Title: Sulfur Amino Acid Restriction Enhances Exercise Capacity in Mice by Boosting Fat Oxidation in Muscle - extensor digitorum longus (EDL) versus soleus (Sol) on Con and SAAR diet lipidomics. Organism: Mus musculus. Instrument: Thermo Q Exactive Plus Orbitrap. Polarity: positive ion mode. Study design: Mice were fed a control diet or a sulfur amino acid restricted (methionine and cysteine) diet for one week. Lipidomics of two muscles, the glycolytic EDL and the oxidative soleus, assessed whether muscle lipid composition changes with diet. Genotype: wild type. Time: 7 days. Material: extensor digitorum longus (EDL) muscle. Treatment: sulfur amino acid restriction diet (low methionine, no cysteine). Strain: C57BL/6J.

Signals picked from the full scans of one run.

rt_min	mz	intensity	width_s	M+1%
10.43	433.292	3.0e5	11	-
10.43	346.274	2.6e5	10	-
10.43	403.342	2.5e5	8	-
10.45	816.641	1.2e6	10	40
10.45	994.590	3.6e5	10	57
10.45	300.290	3.3e5	8	-
10.45	557.339	2.7e5	10	-
10.48	305.245	1.2e6	8	15
10.48	715.635	3.6e5	10	47
10.48	261.221	3.2e5	11	-
10.48	331.263	2.8e5	11	-
10.50	674.288	1.1e6	10	27
10.50	856.534	5.9e5	32	-
10.53	285.221	1.9e6	11	20
10.53	373.310	1.4e6	74	25
10.53	431.384	1.2e6	8	22
10.53	473.431	5.5e5	11	-
10.53	425.341	5.4e5	77	32
10.53	566.463	5.4e5	10	32
10.55	408.308	1.0e6	10	-
10.55	459.416	9.9e5	8	-
10.55	351.250	4.2e5	8	-
10.55	771.646	2.9e5	6	-
10.55	266.173	2.6e5	10	-
10.55	762.515	2.3e5	7	-
10.57	772.615	1.2e6	10	45
10.57	383.243	1.1e6	10	21
10.57	365.232	9.6e5	10	17
10.57	407.279	9.5e5	8	20
10.57	405.225	8.2e5	10	17
10.57	346.295	5.8e5	10	-
10.57	622.577	3.7e5	34	-
10.57	446.399	2.7e5	67	-
10.60	709.682	1.0e6	10	42
10.60	820.521	7.0e5	10	48
10.60	540.499	6.7e5	25	33
10.60	259.169	3.8e5	14	-
10.60	688.500	3.7e5	10	43
10.60	409.404	3.3e5	11	-
10.60	424.238	3.3e5	10	-
10.60	334.310	2.9e5	20	-
10.60	462.431	2.7e5	77	-
10.60	436.400	2.5e5	10	-
10.62	779.471	8.0e5	10	47
10.62	341.160	6.4e5	10	-
10.62	523.473	3.7e5	20	27
10.64	396.326	5.2e5	14	37
10.64	327.229	3.7e5	18	-
10.64	448.415	3.4e5	60	-
10.64	397.368	2.5e5	21	-
10.67	473.282	2.0e6	10	31
10.67	560.387	1.0e6	10	35
10.67	828.756	9.9e5	13	47
10.67	546.371	8.2e5	10	34
10.67	751.632	7.3e5	21	-
10.67	477.467	7.1e5	10	30
10.67	692.299	6.6e5	20	27
10.67	574.403	4.8e5	10	30
10.67	522.437	4.3e5	8	28
10.67	590.398	4.2e5	8	35
10.67	313.216	4.0e5	10	-
10.67	572.387	3.8e5	8	40
10.67	816.755	3.5e5	10	65
10.67	352.191	3.2e5	10	-
10.67	968.647	2.8e5	8	58
10.69	395.388	2.0e6	10	26
10.69	728.589	1.3e6	10	38
10.69	324.326	2.6e5	10	-
10.71	701.205	9.5e5	13	36
10.71	500.431	7.9e5	15	29
10.71	411.383	3.9e5	15	-
10.71	582.510	3.0e5	55	-
10.71	723.187	2.9e5	14	46
10.76	298.310	5.1e5	13	-
10.76	418.332	2.7e5	10	-
10.78	267.268	3.1e5	18	-
10.78	349.211	3.0e5	13	-
10.81	982.626	8.0e5	11	60
10.81	510.489	6.9e5	31	-
10.81	346.310	6.6e5	10	-
10.81	462.358	5.1e5	18	24
10.81	591.429	4.5e5	11	-
10.81	493.462	3.8e5	31	-
10.81	800.495	3.7e5	13	53
10.81	398.326	2.6e5	8	-
10.83	375.325	2.0e6	70	26
10.83	363.253	1.5e6	21	20
10.83	547.403	1.3e6	11	40
10.83	684.563	1.2e6	10	39
10.83	674.288	1.1e6	29	34
10.83	561.419	1.0e6	11	40
10.83	615.345	6.4e5	10	34
10.83	455.352	3.8e5	56	-
10.83	395.316	3.7e5	8	-
10.83	996.605	3.6e5	14	63
10.83	575.435	3.2e5	10	-
10.83	418.223	2.7e5	15	-
10.83	524.468	2.6e5	19	-
10.85	385.235	1.3e6	8	23
10.85	570.382	7.1e5	10	32
